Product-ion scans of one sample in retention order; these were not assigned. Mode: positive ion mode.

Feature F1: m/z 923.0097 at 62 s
strong [above 25% of base peak]: 923.005,789.987,677.974,565.958,321.932 | medium [5-25%]: 790.993,678.969,563.962,545.955,454.936,453.943,451.949,431.944,341.923

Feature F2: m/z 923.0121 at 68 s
strong [above 25% of base peak]: 923.008,789.987,677.972,565.957,321.928 | medium [5-25%]: 790.988,769.994,678.968,675.974,545.957,453.941,451.939,433.941,250.916

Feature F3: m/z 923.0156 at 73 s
strong [above 25% of base peak]: 923.006,789.986,677.977,565.959 | medium [5-25%]: 790.985,678.963,657.968,543.953,454.930,453.944,433.942,411.935,321.927,250.909

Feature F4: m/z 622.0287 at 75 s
strong [above 25% of base peak]: 622.025 | medium [5-25%]: 541.006,539.998,496.109,477.987,475.995,464.430,455.985,371.950,332.932 | weak [below 5%]: 479.003,415.960,299.085,287.954

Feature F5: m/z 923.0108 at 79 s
strong [above 25% of base peak]: 923.025,789.992,677.983,565.963,321.927 | medium [5-25%]: 791.003,678.978,657.971,545.959,454.930,453.946,433.944,431.953,341.937

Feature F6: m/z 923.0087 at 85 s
strong [above 25% of base peak]: 923.017,789.992,677.978,565.960,321.931 | medium [5-25%]: 790.986,678.966,675.976,657.970,545.956,453.950,433.939,319.927,250.914

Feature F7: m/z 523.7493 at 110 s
strong [above 25% of base peak]: 485.283,435.284,387.368,385.269,376.280,376.160,375.771,335.240,244.131,227.105 | medium [5-25%]: 460.182,411.200,202.112,123.105

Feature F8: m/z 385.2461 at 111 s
strong [above 25% of base peak]: 272.158,215.136,155.077 | medium [5-25%]: 334.737,285.180,284.688,273.157,216.140,202.099,171.108,169.130,156.083,145.048,127.078

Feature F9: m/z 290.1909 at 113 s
strong [above 25% of base peak]: 202.107,193.138,145.043 | medium [5-25%]: 284.188,245.144,243.144,228.127,223.150,203.116,194.139,169.112,143.092,136.071,123.111

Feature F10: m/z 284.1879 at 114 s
strong [above 25% of base peak]: 202.106 | medium [5-25%]: 284.186,273.155,251.907,244.937,243.147,203.113,184.122,162.072,145.046,143.092,123.114 | weak [below 5%]: 244.147,207.883

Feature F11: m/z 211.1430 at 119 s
strong [above 25% of base peak]: 211.140,138.120 | medium [5-25%]: 183.149,181.129,174.971,169.052,166.953,165.136,155.146,154.065 | weak [below 5%]: 209.122,194.076,186.953,170.949

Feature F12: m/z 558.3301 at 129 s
strong [above 25% of base peak]: 360.189,264.140,263.137 | medium [5-25%]: 488.119,460.197,452.691,396.833,374.182,361.196,313.904,269.924,202.099 | weak [below 5%]: 438.442,346.147

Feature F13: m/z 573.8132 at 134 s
strong [above 25% of base peak]: 475.247,474.745 | medium [5-25%]: 476.249,475.746,426.721,426.218,425.212,171.145 | weak [below 5%]: 508.252,494.224,427.226,425.716,416.206,199.144

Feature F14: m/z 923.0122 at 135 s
strong [above 25% of base peak]: 923.016,789.988,677.978,565.959,433.943 | medium [5-25%]: 790.993,678.967,657.974,566.954,543.958,453.951,321.926,319.933,250.915

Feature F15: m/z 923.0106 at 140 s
strong [above 25% of base peak]: 923.013,789.988,677.975,565.961,453.944,321.928 | medium [5-25%]: 790.987,678.966,675.977,566.955,545.950,454.936,431.946,319.936

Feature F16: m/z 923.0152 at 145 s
strong [above 25% of base peak]: 923.014,789.985,677.977,565.962,453.945,433.940,431.944,321.930 | medium [5-25%]: 791.000,678.968,657.963,566.959,545.955,250.910

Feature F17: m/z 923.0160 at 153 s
strong [above 25% of base peak]: 923.005,789.988,678.971,677.969,565.955,453.949 | medium [5-25%]: 566.951,545.959,510.274,504.257,433.942,341.934,321.928,229.917

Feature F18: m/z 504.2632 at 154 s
strong [above 25% of base peak]: 504.261 | medium [5-25%]: 487.254,486.250 | weak [below 5%]: 495.736,489.312,488.298,469.244,468.238,450.222,442.257,424.245,406.243,394.212,389.175

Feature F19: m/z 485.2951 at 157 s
strong [above 25% of base peak]: 470.300,450.293,447.268,446.871,428.847,413.072,410.839,392.828,379.789,374.811,372.126,350.874,310.907,202.106

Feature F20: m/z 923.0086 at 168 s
strong [above 25% of base peak]: 923.012,789.989,677.976,565.963,453.946 | medium [5-25%]: 807.993,790.994,678.960,657.957,545.957,543.969,433.931,341.932,321.929

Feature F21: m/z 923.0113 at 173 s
strong [above 25% of base peak]: 923.019,789.984,677.976,565.964,321.932 | medium [5-25%]: 657.964,566.957,563.960,545.957,543.955,453.945,433.949,341.932,319.940

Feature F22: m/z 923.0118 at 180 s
strong [above 25% of base peak]: 923.013,789.996,677.976,565.963,321.929 | medium [5-25%]: 791.009,769.987,566.966,545.963,543.956,453.948,341.937,339.942,319.935

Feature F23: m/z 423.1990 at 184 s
strong [above 25% of base peak]: 423.202 | weak [below 5%]: 395.168,364.860,345.387,313.214,295.194,292.893

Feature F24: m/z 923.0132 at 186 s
strong [above 25% of base peak]: 923.011,789.990,677.973 | medium [5-25%]: 807.997,790.989,675.973,565.963,545.956,453.944,433.936,342.925,321.930,319.941,229.926

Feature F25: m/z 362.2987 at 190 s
strong [above 25% of base peak]: 340.319,335.153,302.198,284.267,283.261 | medium [5-25%]: 353.163,341.322,317.143,303.196,301.171,285.268,258.168,246.874,123.108

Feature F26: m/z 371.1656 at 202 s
strong [above 25% of base peak]: 142.153 | medium [5-25%]: 371.161,202.178,143.157 | weak [below 5%]: 368.328,325.046,203.180

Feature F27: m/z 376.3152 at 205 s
strong [above 25% of base peak]: 368.350,311.294,302.195 | medium [5-25%]: 369.354,326.271,312.302,202.098 | weak [below 5%]: 370.371,351.179,331.209,328.318,313.302,284.183

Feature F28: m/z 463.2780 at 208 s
strong [above 25% of base peak]: 461.342,461.198,438.215,420.176,419.175,401.178,368.862,340.327,328.191,301.131

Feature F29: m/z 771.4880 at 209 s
strong [above 25% of base peak]: 771.485 | medium [5-25%]: 251.068 | weak [below 5%]: 715.508,656.377,655.368,551.278,463.241,419.230,368.341

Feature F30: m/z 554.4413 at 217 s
strong [above 25% of base peak]: 551.353,340.321,283.262 | medium [5-25%]: 554.445,552.365,341.322,284.269 | weak [below 5%]: 551.613,371.166,366.352,285.271

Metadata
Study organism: Multiple
Mass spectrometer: micrOTOF-Q II
Preparation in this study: Ethyl acetate extracts of isolate cultures; LC-MS on micrOTOF-Q II.
This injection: extract: ethyl acetate; strain: isolate 202
MassIVE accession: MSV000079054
